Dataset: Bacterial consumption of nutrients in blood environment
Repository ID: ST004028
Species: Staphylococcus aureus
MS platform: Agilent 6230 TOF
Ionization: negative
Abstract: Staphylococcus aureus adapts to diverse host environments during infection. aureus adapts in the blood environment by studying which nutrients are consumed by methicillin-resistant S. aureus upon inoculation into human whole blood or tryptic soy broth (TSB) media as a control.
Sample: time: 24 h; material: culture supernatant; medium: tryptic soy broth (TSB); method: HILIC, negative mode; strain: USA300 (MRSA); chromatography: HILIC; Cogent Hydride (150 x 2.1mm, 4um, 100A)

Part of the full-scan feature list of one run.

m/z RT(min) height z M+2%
579.209 4.06 5.2e3 - -
287.118 4.08 2.6e4 - -
331.155 4.08 1.7e4 - -
343.123 4.08 1.3e4 - -
423.181 4.08 1.0e4 - -
321.098 4.08 1.0e4 - -
401.164 4.08 9.9e3 - -
328.164 4.08 9.9e3 - -
345.087 4.08 6.9e3 - -
795.225 4.08 6.2e3 - -
773.245 4.10 1.5e4 1 -
555.248 4.10 1.0e4 - -
608.292 4.10 6.5e3 - -
517.226 4.10 5.3e3 - -
355.090 4.11 3.5e4 - -
229.118 4.11 2.5e4 - -
337.151 4.11 2.4e4 - -
515.229 4.11 7.6e3 - -
268.095 4.11 7.0e3 - -
450.142 4.13 2.2e4 - -
572.500 4.13 1.7e4 - -
587.275 4.13 1.4e4 - -
500.200 4.13 1.0e4 - -
536.273 4.13 9.0e3 - -
375.095 4.13 8.1e3 - -
502.237 4.13 7.7e3 - -
508.236 4.13 7.0e3 - -
356.170 4.13 6.8e3 - -
359.088 4.13 6.6e3 - -
164.011 4.13 5.9e3 - -
559.239 4.13 5.8e3 - -
171.064 4.15 7.4e3 - -
431.177 4.15 6.9e3 - -
651.211 4.15 6.7e3 - -
212.052 4.15 6.6e3 - -
475.153 4.16 3.0e4 1 -
511.130 4.16 1.5e4 - -
303.149 4.16 1.5e4 - -
194.936 4.16 1.5e4 - -
417.121 4.16 1.4e4 - -
